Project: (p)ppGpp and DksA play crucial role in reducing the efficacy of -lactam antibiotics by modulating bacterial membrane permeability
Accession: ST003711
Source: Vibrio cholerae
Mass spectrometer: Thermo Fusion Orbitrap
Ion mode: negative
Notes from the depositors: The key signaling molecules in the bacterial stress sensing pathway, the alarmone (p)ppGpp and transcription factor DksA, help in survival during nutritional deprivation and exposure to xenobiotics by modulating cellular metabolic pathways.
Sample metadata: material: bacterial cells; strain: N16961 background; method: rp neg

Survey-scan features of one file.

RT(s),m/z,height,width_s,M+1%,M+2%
28,356.8308,7.0e3,11,-,-
28,377.8440,6.6e3,11,-,-
28,88.9879,5.9e3,27,-,-
28,246.8643,5.0e3,9,-,-
28,366.8700,4.9e3,11,-,-
28,340.8597,4.8e3,16,-,-
28,295.9054,3.7e3,11,-,-
28,138.8914,3.3e3,11,-,-
30,229.8743,3.3e4,7,-,-
30,233.9308,3.1e4,18,-,-
30,252.9164,2.9e4,14,-,-
30,275.8799,2.6e4,12,-,-
30,114.9339,2.5e4,12,-,-
30,257.9138,2.3e4,14,-,-
30,135.9019,2.1e4,11,-,-
30,170.8708,2.0e4,7,-,-
30,163.9413,1.8e4,12,-,-
30,257.8193,1.7e4,11,-,-
30,267.8481,1.7e4,7,-,-
30,118.9267,1.5e4,12,-,-
30,99.9256,1.4e4,11,-,-
30,224.9214,1.3e4,12,-,-
30,221.8425,1.3e4,9,-,-
30,255.8222,1.2e4,11,-,-
30,210.9497,1.2e4,23,-,-
30,236.9266,1.1e4,9,-,-
30,323.9002,9.3e3,12,-,-
30,127.8701,8.8e3,9,-,-
30,101.9408,7.8e3,11,-,-
30,302.8989,5.4e3,12,-,-
30,127.0399,5.2e3,25,-,-
30,274.8591,5.2e3,12,-,-
30,121.9439,5.2e3,21,-,-
30,232.8588,4.5e3,11,-,-
30,130.9923,4.3e3,23,-,-
31,173.9261,3.3e4,5,-,-
31,197.9024,3.0e4,11,-,-
31,365.8833,2.8e4,9,-,-
31,227.8944,2.5e4,11,-,-
31,322.8868,1.7e4,5,-,-
31,125.8730,1.6e4,7,-,-
31,261.8511,1.3e4,11,-,-
31,199.8995,9.7e3,9,-,-
31,277.9046,9.6e3,7,-,-
31,116.9207,8.5e3,7,-,-
31,265.8773,8.4e3,9,-,-
31,162.8933,4.9e3,21,-,-
31,117.9357,4.4e3,7,-,-
31,193.9267,3.8e3,14,-,-
33,328.9038,2.9e4,5,-,-
33,184.9159,2.3e4,5,-,-
33,367.9066,1.8e4,14,-,-
33,330.8993,1.2e4,18,-,-
37,119.9468,2.8e4,28,-,-
40,216.8810,3.0e4,5,-,-
42,110.9851,2.8e4,7,-,-
42,358.0079,2.7e4,5,-,-
42,157.8626,2.3e4,7,-,-
42,164.8390,2.1e4,7,-,-
42,158.8466,1.8e4,19,-,-
44,211.0014,3.6e4,5,-,-
44,289.1156,3.0e4,5,-,-
44,223.8316,2.0e4,7,-,-
44,126.9049,1.9e4,7,-,-
44,138.9801,1.6e4,7,-,-
46,162.8422,3.3e4,11,-,-
46,273.0385,2.3e4,7,-,-
46,196.8949,1.5e4,9,-,-
46,587.0301,1.4e4,12,-,-
46,166.8349,1.2e4,12,-,-
46,211.8742,1.1e4,12,-,-
46,222.8424,8.9e3,12,-,-
46,161.8423,8.3e3,12,-,-
47,564.0643,2.1e4,7,-,-
47,161.0455,2.0e4,9,-,-
47,272.0002,1.6e4,9,-,-
47,154.8984,1.5e4,14,-,-
47,402.0112,8.8e3,9,-,-
47,694.9631,7.1e3,9,-,-
49,119.0348,3.6e4,7,-,-
49,201.0881,3.5e4,5,-,-
49,687.1075,2.9e4,7,-,-
49,580.0468,2.6e4,7,-,-
49,465.9737,2.3e4,9,-,-
49,274.1048,2.2e4,9,-,-
49,283.0785,1.9e4,7,-,-
49,665.2153,1.8e4,7,-,-
49,243.0277,1.8e4,11,-,-
49,358.0910,1.6e4,5,-,-
49,199.0013,1.4e4,14,-,-
49,196.9439,1.2e4,28,-,-
49,658.9862,1.2e4,9,-,-
49,382.0005,1.1e4,7,-,-
49,166.9751,1.0e4,5,-,-
49,174.8871,7.8e3,32,-,-
49,218.0671,7.6e3,7,-,-
49,128.8813,7.4e3,9,-,-
49,138.8899,4.8e3,30,-,-
51,125.8730,3.5e4,32,-,-
51,380.9874,3.4e4,7,-,-
51,482.1025,3.0e4,7,-,-
51,245.1145,3.0e4,5,-,-
51,135.9018,2.9e4,67,-,-
51,114.9339,2.7e4,106,-,-
51,227.8944,2.6e4,81,-,-
51,127.8701,2.4e4,32,-,-
51,604.0710,2.1e4,18,-,-
51,103.0036,2.1e4,7,-,-
51,170.8708,2.1e4,27,-,-
51,390.0323,2.0e4,7,-,-
51,203.8444,1.7e4,19,-,-
51,334.1258,1.7e4,7,-,-
51,588.0756,1.6e4,7,-,-
51,187.8736,1.4e4,32,-,-
51,343.9951,1.4e4,11,-,-
51,226.8241,1.4e4,16,-,-
51,130.9441,1.4e4,7,-,-
51,231.8634,1.4e4,11,-,-
51,199.8995,1.3e4,66,-,-
51,165.8439,1.3e4,25,-,-
51,126.8809,9.4e3,28,-,-
51,211.8309,9.3e3,23,-,-
51,277.7701,8.3e3,12,-,-
51,524.9395,6.5e3,21,-,-
51,290.0885,5.8e3,14,-,-
53,218.8172,2.0e4,5,-,-
53,122.8940,1.9e4,16,-,-
53,220.8144,1.8e4,7,-,-
53,177.8448,1.6e4,18,-,-
53,136.8940,1.3e4,30,-,-
53,172.8679,1.2e4,27,-,-
53,189.8707,1.0e4,30,-,-
53,168.9490,1.0e4,18,-,-
53,203.0865,8.9e3,12,-,-
53,276.9885,8.5e3,25,-,-
53,402.9951,7.2e3,14,-,-
53,172.8712,6.7e3,7,-,-
54,212.9548,3.5e4,11,-,-
54,222.8299,3.1e4,19,-,-
54,456.0664,3.0e4,7,-,-
54,222.9103,2.9e4,12,-,-
54,261.8733,2.7e4,9,-,-
54,297.8501,2.6e4,9,-,-
54,311.0000,2.2e4,9,-,-
54,224.9107,2.1e4,11,-,-
54,164.9272,2.1e4,25,-,-
54,177.9127,1.9e4,12,-,-
54,255.8839,1.7e4,9,-,-
54,230.9912,1.4e4,9,-,-
54,290.9941,1.1e4,7,-,-
54,124.8944,1.1e4,28,-,-
54,445.0214,1.1e4,7,-,-
54,408.9767,9.0e3,9,-,-
54,289.8903,8.1e3,14,-,-
54,124.8910,7.9e3,16,-,-
54,312.9762,7.4e3,7,-,-
54,276.0920,7.2e3,19,-,-
54,159.8600,6.8e3,21,-,-
54,138.9067,6.0e3,28,-,-
54,377.9061,5.8e3,7,-,-
54,132.6069,3.4e3,9,-,-
56,164.9570,3.3e4,37,-,-
56,224.8270,3.1e4,19,-,-
56,258.8191,1.8e4,16,-,-
56,256.8221,1.6e4,18,-,-
56,253.8269,1.5e4,19,-,-
56,136.9097,1.5e4,27,-,-
56,272.9322,1.3e4,11,-,-
56,182.9000,1.0e4,27,-,-
56,90.9953,9.5e3,21,-,-
56,274.9554,8.3e3,9,-,-
56,620.0542,7.6e3,48,-,-
56,340.9932,6.6e3,39,-,-
56,138.8914,4.1e3,11,-,-
56,280.9424,4.1e3,9,-,-
58,341.9294,1.7e4,9,-,-
58,202.9778,1.7e4,11,-,-
58,216.9667,1.6e4,11,-,-
58,227.9368,1.3e4,11,-,-
58,132.9949,1.2e4,9,-,-
58,281.9138,1.2e4,11,-,-
58,255.9290,1.1e4,12,-,-
58,261.8134,1.1e4,19,-,-
58,133.0319,9.1e3,9,-,-
58,283.9028,8.0e3,11,-,-
58,215.9368,6.8e3,7,-,-
58,314.0649,6.4e3,14,-,-
58,290.9713,6.1e3,7,-,-
58,332.9818,5.6e3,9,-,-
58,154.9960,5.4e3,7,-,-
58,380.0155,5.2e3,46,-,-
60,234.9396,2.2e4,11,-,-
60,299.9191,2.0e4,21,-,-
60,248.9219,1.1e4,35,-,-
60,90.9945,8.1e3,39,-,-
60,239.9739,7.9e3,11,-,-
60,236.9349,7.7e3,7,-,-
60,284.9543,6.2e3,9,-,-
60,214.0333,5.8e3,9,-,-
60,367.9065,5.8e3,18,-,-
62,391.0163,2.5e4,11,-,-
62,243.0988,1.7e4,7,-,-
62,873.2737,8.5e3,16,-,-
62,345.0108,7.9e3,16,-,-
62,168.8361,5.2e3,11,-,-
62,74.0245,4.7e3,14,-,-
63,164.8367,2.9e4,7,-,-
63,180.8996,2.8e4,39,-,-
63,68.9956,2.1e4,7,-,-
63,103.9200,1.3e4,78,-,-
63,136.8628,1.1e4,14,-,-
63,239.9875,9.5e3,9,-,-
63,399.0469,8.7e3,44,-,-
63,182.8967,8.6e3,27,-,-
63,421.9459,7.2e3,9,-,-
63,78.9857,6.9e3,7,-,-
63,237.8978,5.7e3,32,-,-
63,257.8567,3.9e3,23,-,-
63,250.8877,3.6e3,12,-,-
65,245.1144,3.5e4,9,-,-
65,260.9943,2.2e4,9,-,-
65,241.8922,2.0e4,44,-,-
65,221.9469,1.8e4,53,-,-
65,348.8593,1.4e4,159,-,-
65,166.9961,1.3e4,12,-,-
65,362.8755,1.1e4,48,-,-
65,306.9999,8.1e3,7,-,-
65,264.0025,7.9e3,7,-,-
65,297.0707,7.7e3,19,-,-
65,289.9369,7.6e3,11,-,-
65,102.9334,7.5e3,50,-,-
65,148.9496,7.4e3,25,-,-
65,145.9416,7.3e3,78,-,-
65,166.9243,6.0e3,28,-,-
65,181.9472,5.8e3,44,-,-
65,143.8650,5.8e3,44,-,-
65,342.8250,5.2e3,43,-,-
65,303.0058,5.0e3,11,-,-
65,173.5498,4.9e3,19,-,-
65,202.9729,4.8e3,9,-,-
65,291.8747,4.5e3,23,-,-
65,188.8613,4.4e3,7,-,-
65,234.9837,4.3e3,9,-,-
65,297.8274,4.3e3,19,-,-
65,127.0399,4.1e3,25,-,-
67,116.0352,3.3e4,66,-,-
67,134.8647,2.5e4,46,-,-
67,482.1023,2.2e4,9,-,-
67,165.0226,2.0e4,12,-,-
67,91.0137,1.5e4,12,-,-
67,337.0558,9.7e3,14,-,-
67,152.9253,4.9e3,35,-,-
67,396.0816,3.9e3,19,-,-
67,104.9282,3.4e3,11,-,-
69,306.0499,3.2e4,12,-,-
69,146.0821,2.1e4,9,-,-
69,278.0551,1.8e4,12,-,-
69,90.9926,1.7e4,41,-,-
69,251.0774,1.4e4,9,-,-
69,189.9315,1.2e4,76,-,-
69,309.8565,1.1e4,71,-,-
69,536.8228,8.5e3,32,-,-
69,98.9557,7.6e3,133,-,-
69,291.0836,7.6e3,9,-,-
69,229.9372,7.5e3,94,-,-
69,348.0371,6.6e3,19,-,-
69,280.0522,6.6e3,9,-,-
69,368.9996,6.4e3,66,-,-
69,223.9022,5.5e3,14,-,-
69,187.1088,5.3e3,9,-,-
69,350.8583,4.8e3,12,-,-
70,115.9205,3.4e4,65,-,-
70,264.0727,2.5e4,23,-,-
70,369.0219,1.9e4,21,-,-
70,363.0480,9.6e3,11,-,-
70,444.0329,9.5e3,14,-,-
70,387.0010,9.4e3,9,-,-
70,490.8174,7.3e3,42,-,-
70,119.9074,7.2e3,14,-,-
70,309.8797,5.8e3,21,-,-
70,709.1144,4.8e3,11,-,-
70,412.1462,4.7e3,7,-,-
72,347.0530,2.5e4,14,-,-
72,444.9731,2.2e4,16,-,-
72,133.0154,2.1e4,7,-,-
72,186.0188,1.9e4,9,-,-
72,286.0171,1.9e4,7,-,-
72,384.0329,1.9e4,25,-,-
72,149.0454,1.7e4,9,-,-
72,144.9233,1.6e4,117,-,-
72,187.0724,1.5e4,11,-,-
72,196.0476,1.4e4,7,-,-
72,91.0143,1.3e4,12,-,-
72,118.9267,1.3e4,126,-,-
72,340.9702,1.1e4,7,-,-
72,261.8512,1.1e4,71,-,-
72,300.0855,1.0e4,12,-,-
72,151.0391,1.0e4,9,-,-
72,219.0511,9.4e3,14,-,-
72,219.8627,8.1e3,83,-,-
72,371.0921,7.7e3,9,-,-
72,188.0159,7.4e3,7,-,-
72,295.9735,6.7e3,12,-,-
72,213.8733,6.3e3,18,-,-
72,345.9317,5.3e3,7,-,-
72,232.9445,5.1e3,21,-,-
72,115.0147,4.7e3,19,-,-
72,447.9814,4.5e3,11,-,-
72,531.2423,4.5e3,11,-,-
74,258.9509,1.9e4,7,-,-
74,365.9892,1.4e4,7,-,-
74,259.0406,1.0e4,9,-,-
74,112.0169,1.0e4,7,-,-
74,482.0309,9.8e3,16,-,-
74,512.9605,7.8e3,12,-,-
74,391.9005,7.5e3,64,-,-
74,211.9145,5.5e3,64,-,-
74,116.9207,5.2e3,53,-,-
74,404.9989,4.5e3,12,-,-
74,130.9924,4.0e3,32,-,-
74,283.0551,3.9e3,11,-,-
74,168.9785,3.6e3,7,-,-
74,297.9009,3.5e3,16,-,-
74,318.1309,3.5e3,7,-,-
76,146.9829,3.2e4,7,-,-
76,188.9492,2.1e4,7,-,-
76,404.0147,1.9e4,18,-,-
76,218.9824,1.6e4,7,-,-
76,431.0337,1.5e4,16,-,-
76,445.9815,1.4e4,16,-,-
76,301.9345,1.2e4,7,-,-
76,130.0508,1.2e4,64,-,-
76,409.0517,1.2e4,16,-,-
76,176.9982,1.1e4,14,-,-
76,406.0117,9.7e3,14,-,-
76,189.0517,7.8e3,7,-,-
76,369.9220,6.1e3,11,-,-
76,284.0626,5.9e3,11,-,-
76,114.0195,5.8e3,46,-,-
76,476.0142,5.4e3,11,-,-
76,445.9570,5.3e3,23,-,-
76,466.0147,4.8e3,14,-,-
76,490.9786,4.4e3,14,-,-
77,174.0019,3.5e4,7,-,-
77,204.9935,1.7e4,7,-,-
77,229.9525,1.6e4,7,-,-
77,283.9294,1.6e4,7,-,-
77,224.9993,9.0e3,7,-,-
77,361.9965,5.8e3,9,-,-
77,158.0458,3.2e3,9,-,-
79,292.9663,1.5e4,7,-,-
79,143.9353,1.3e4,170,-,-
79,396.0462,8.6e3,11,-,-
79,439.0967,7.5e3,16,-,-
79,359.9961,7.2e3,7,-,-
79,230.9560,6.2e3,16,-,-
79,185.0568,4.6e3,11,-,-
79,161.8756,3.8e3,25,-,-
79,209.0045,3.3e3,39,-,-
81,148.0436,3.2e4,7,-,-
81,234.0621,2.2e4,12,-,-
81,216.0313,1.7e4,7,-,-
81,148.9187,1.7e4,74,-,-
81,179.9822,1.3e4,11,-,-
81,249.0552,1.2e4,11,-,-
81,358.9882,9.6e3,11,-,-
81,205.0231,5.1e3,7,-,-
81,377.8439,4.6e3,42,-,-
81,307.0745,4.6e3,7,-,-
81,191.9304,4.4e3,62,-,-
81,153.8999,3.9e3,21,-,-
81,617.2247,3.1e3,28,-,-
83,166.0509,1.1e4,11,-,-
83,118.0508,1.1e4,12,-,-
83,325.0891,9.9e3,9,-,-
83,700.0775,8.6e3,23,-,-
83,391.0544,5.9e3,9,-,-
83,123.0212,5.6e3,11,-,-
83,311.8520,4.9e3,69,-,-
83,731.0074,4.4e3,7,-,-
83,212.8847,3.9e3,12,-,-
85,267.9552,3.2e4,7,-,-
85,284.9579,3.2e4,7,-,-
85,251.9828,2.7e4,7,-,-
85,294.8922,2.3e4,7,-,-
85,269.9556,2.2e4,7,-,-
85,257.9998,2.2e4,9,-,-
85,352.9065,1.9e4,7,-,-
85,232.0076,1.8e4,9,-,-
85,308.9584,1.8e4,7,-,-
85,256.0045,1.7e4,7,-,-
85,236.9994,1.7e4,11,-,-
85,286.8605,1.7e4,7,-,-
85,302.9240,1.6e4,7,-,-
85,103.0399,1.4e4,177,-,-
85,333.9820,1.4e4,9,-,-
85,362.9353,1.3e4,7,-,-
85,240.9241,1.3e4,7,-,-
85,250.9530,1.3e4,7,-,-
85,247.8975,1.3e4,7,-,-
